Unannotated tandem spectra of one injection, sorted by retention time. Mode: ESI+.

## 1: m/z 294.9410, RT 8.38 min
mass_to_charge = np.array([157.0499, 158.0532, 184.9349, 202.9451, 203.0920, 217.0418, 219.0577, 220.9560, 266.9458, 294.9411])
y = np.array([120, 6, 16, 38, 7, 7, 23, 16, 8, 999])

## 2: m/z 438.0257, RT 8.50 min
mass_to_charge = np.array([130.0656, 169.9473, 187.9583, 201.9375, 219.9480, 269.9632, 312.9846, 327.0114, 328.0149, 329.0075])
y = np.array([104, 29, 78, 90, 155, 33, 25, 999, 149, 25])

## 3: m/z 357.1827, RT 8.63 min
mass_to_charge = np.array([59.0614, 170.0714, 182.0718, 271.1106, 287.1288, 299.1297, 300.1337])
y = np.array([68, 23, 101, 25, 23, 999, 155])

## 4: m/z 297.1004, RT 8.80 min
mass_to_charge = np.array([54.0639, 84.0640, 90.9492, 93.8601, 121.1018, 133.0652, 144.0685, 170.0709, 182.0715, 188.0718, 201.8453, 202.2058, 211.0588, 225.0743, 270.1029, 271.0789, 271.1107, 272.1181, 295.1887, 297.1000])
y = np.array([30, 30, 32, 37, 40, 175, 40, 39, 51, 43, 35, 37, 296, 71, 136, 156, 131, 58, 38, 999])

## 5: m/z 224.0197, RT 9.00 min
mass_to_charge = np.array([67.0426, 80.0504, 111.0143, 112.0137, 112.0175, 113.0101, 114.0135, 187.0330, 188.0425, 189.0289, 189.0447, 190.0368, 222.0244, 224.0201])
y = np.array([41, 24, 630, 27, 196, 431, 26, 36, 29, 31, 30, 42, 999, 385])

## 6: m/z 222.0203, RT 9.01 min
mass_to_charge = np.array([67.0425, 111.0143, 112.0175, 113.0101, 142.9857, 187.0330, 188.0410, 222.0242])
y = np.array([32, 999, 61, 48, 32, 86, 106, 730])

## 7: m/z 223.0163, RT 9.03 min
mass_to_charge = np.array([111.0144, 112.0176, 113.0101, 187.0330, 188.0417, 221.0210, 223.0166])
y = np.array([417, 68, 57, 31, 34, 999, 391])

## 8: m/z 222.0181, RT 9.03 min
mass_to_charge = np.array([67.0425, 111.0143, 112.0176, 113.0100, 142.9857, 187.0330, 188.0411])
y = np.array([33, 999, 52, 47, 28, 87, 92])

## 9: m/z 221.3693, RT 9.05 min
mass_to_charge = np.array([67.0426, 111.0143, 112.0175, 113.0101, 142.9857, 187.0331, 188.0411])
y = np.array([37, 999, 46, 40, 34, 78, 88])

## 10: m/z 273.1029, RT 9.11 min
mass_to_charge = np.array([255.0918, 273.1028])
y = np.array([6, 999])

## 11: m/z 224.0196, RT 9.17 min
mass_to_charge = np.array([67.0426, 80.0504, 111.0143, 112.0176, 113.0101, 114.0135, 187.0331, 188.0430, 189.0289, 189.0444, 190.0368, 222.0245, 224.0201])
y = np.array([41, 26, 529, 194, 416, 27, 34, 26, 32, 34, 37, 999, 447])

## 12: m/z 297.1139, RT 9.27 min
mass_to_charge = np.array([57.0710, 193.1226, 211.0585, 270.1031, 271.0796, 297.1141])
y = np.array([20, 5, 13, 25, 14, 999])

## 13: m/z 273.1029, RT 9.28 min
mass_to_charge = np.array([245.1078, 273.1028])
y = np.array([7, 999])

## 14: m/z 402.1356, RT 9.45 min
mass_to_charge = np.array([128.0502, 146.0604, 273.1032, 384.1492, 386.1295, 400.1444, 402.1360])
y = np.array([8, 34, 8, 6, 13, 62, 999])

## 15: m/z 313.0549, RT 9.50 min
mass_to_charge = np.array([209.1178, 219.0576, 235.0081, 237.1125, 253.0186, 254.0216, 255.0154, 273.1028, 297.1145, 313.0550])
y = np.array([14, 35, 10, 8, 105, 13, 20, 223, 7, 999])

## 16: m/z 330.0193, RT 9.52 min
mass_to_charge = np.array([92.0437, 98.9849, 141.9785, 174.9925, 187.0333, 219.0052, 220.0127, 221.0010, 273.1029, 313.1454, 330.0194])
y = np.array([21, 833, 50, 23, 70, 999, 125, 64, 129, 27, 997])

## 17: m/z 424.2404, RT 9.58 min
mass_to_charge = np.array([130.1595, 131.1627, 278.9462, 312.9847, 313.9885])
y = np.array([999, 60, 106, 310, 57])

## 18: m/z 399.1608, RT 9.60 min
mass_to_charge = np.array([270.1033, 271.1069, 372.1507, 399.1613])
y = np.array([37, 5, 8, 999])

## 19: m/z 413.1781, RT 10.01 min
mass_to_charge = np.array([59.0614, 119.0859, 269.0952, 270.1029, 271.1108, 287.1292, 355.1251, 356.1286, 357.1310, 384.1495, 397.1441])
y = np.array([527, 195, 217, 182, 136, 37, 999, 215, 24, 35, 42])

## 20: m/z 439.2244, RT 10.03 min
mass_to_charge = np.array([270.1030, 286.1219, 287.1273, 311.1297, 312.1332, 313.1365, 394.2033])
y = np.array([57, 750, 154, 999, 189, 70, 21])

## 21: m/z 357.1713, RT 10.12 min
mass_to_charge = np.array([219.0577, 220.0611, 270.1031, 271.1104, 272.1178, 273.1028, 274.1061, 287.1296, 288.1328, 295.0885, 296.0924, 339.1610, 355.1253, 357.1713])
y = np.array([55, 25, 96, 41, 22, 605, 93, 451, 72, 25, 25, 61, 999, 443])

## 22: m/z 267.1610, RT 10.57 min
mass_to_charge = np.array([128.0502, 267.1610])
y = np.array([8, 999])

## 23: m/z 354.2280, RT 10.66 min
mass_to_charge = np.array([57.0710, 85.0293, 86.0328, 161.0966, 175.1121, 203.1073, 221.1179, 222.1217, 277.1812])
y = np.array([54, 999, 45, 26, 146, 93, 770, 99, 43])

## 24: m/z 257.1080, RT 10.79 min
mass_to_charge = np.array([95.0862, 144.0686, 145.0765, 146.0798, 257.1078])
y = np.array([12, 42, 72, 7, 999])

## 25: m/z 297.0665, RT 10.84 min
mass_to_charge = np.array([138.9768, 217.0242, 218.0276, 219.0199, 295.0712, 297.0648])
y = np.array([50, 539, 215, 94, 999, 207])

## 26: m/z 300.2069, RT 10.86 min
mass_to_charge = np.array([112.0222, 113.0254, 114.0179, 145.0764, 161.0964, 189.1279, 190.1312, 214.1344, 244.1450, 300.2076])
y = np.array([999, 49, 33, 40, 70, 168, 23, 89, 66, 53])

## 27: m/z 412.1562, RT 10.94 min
mass_to_charge = np.array([255.0922, 256.0995, 273.1028, 383.1418, 384.1501, 385.1534, 386.1567, 412.1564])
y = np.array([121, 33, 41, 23, 999, 271, 27, 110])

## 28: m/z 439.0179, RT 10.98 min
mass_to_charge = np.array([59.0615, 211.1234, 264.0598, 265.0676, 295.0246, 296.0318, 297.0398, 297.0571, 298.0427, 326.9962, 328.0043, 329.0116, 330.0146, 331.0078, 439.0181])
y = np.array([21, 22, 29, 162, 23, 631, 606, 94, 93, 57, 150, 999, 123, 74, 739])

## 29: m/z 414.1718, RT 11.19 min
mass_to_charge = np.array([119.0860, 130.0654, 145.0764, 247.1235, 270.1031, 271.1107, 272.1155, 287.1297, 384.1501, 385.1535, 397.1457, 414.1719])
y = np.array([48, 22, 41, 43, 999, 898, 169, 150, 46, 50, 35, 327])

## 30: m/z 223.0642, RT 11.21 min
mass_to_charge = np.array([111.0143, 112.0176, 113.0101, 207.0326, 221.0209, 223.0643])
y = np.array([380, 106, 109, 129, 999, 329])

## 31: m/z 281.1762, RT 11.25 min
mass_to_charge = np.array([149.0233, 201.0468, 202.0512, 219.0577, 220.0610, 279.0939, 281.1766])
y = np.array([18, 13, 10, 69, 58, 512, 999])

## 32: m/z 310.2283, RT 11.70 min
mass_to_charge = np.array([143.0611, 310.2285])
y = np.array([6, 999])

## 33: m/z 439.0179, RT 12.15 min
mass_to_charge = np.array([264.0595, 265.0674, 266.0706, 295.0232, 296.0316, 297.0398, 297.0571, 298.0428, 299.0354, 328.0037, 329.0114, 329.9991, 330.0162, 331.0066, 439.0179])
y = np.array([78, 208, 27, 32, 273, 815, 126, 113, 41, 999, 981, 57, 131, 56, 359])

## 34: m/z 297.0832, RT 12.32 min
mass_to_charge = np.array([73.0476, 91.0582, 92.0439, 217.0250, 225.0437, 248.9877, 251.0049, 265.0204, 266.0214, 266.9996, 268.0001, 271.0796, 281.0515, 282.0516, 283.0312, 284.0312, 285.0286, 295.0713])
y = np.array([107, 256, 26, 23, 126, 32, 22, 69, 20, 161, 29, 25, 999, 188, 992, 197, 89, 23])

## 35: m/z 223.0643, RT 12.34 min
mass_to_charge = np.array([111.0143, 112.0177, 113.0099, 207.0325, 221.0210, 223.0643])
y = np.array([358, 107, 81, 99, 999, 395])

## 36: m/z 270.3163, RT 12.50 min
mass_to_charge = np.array([57.0710, 270.3161])
y = np.array([6, 999])

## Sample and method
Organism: Homo sapiens
Instrument: Q Exactive
Material: cultured cells
Project: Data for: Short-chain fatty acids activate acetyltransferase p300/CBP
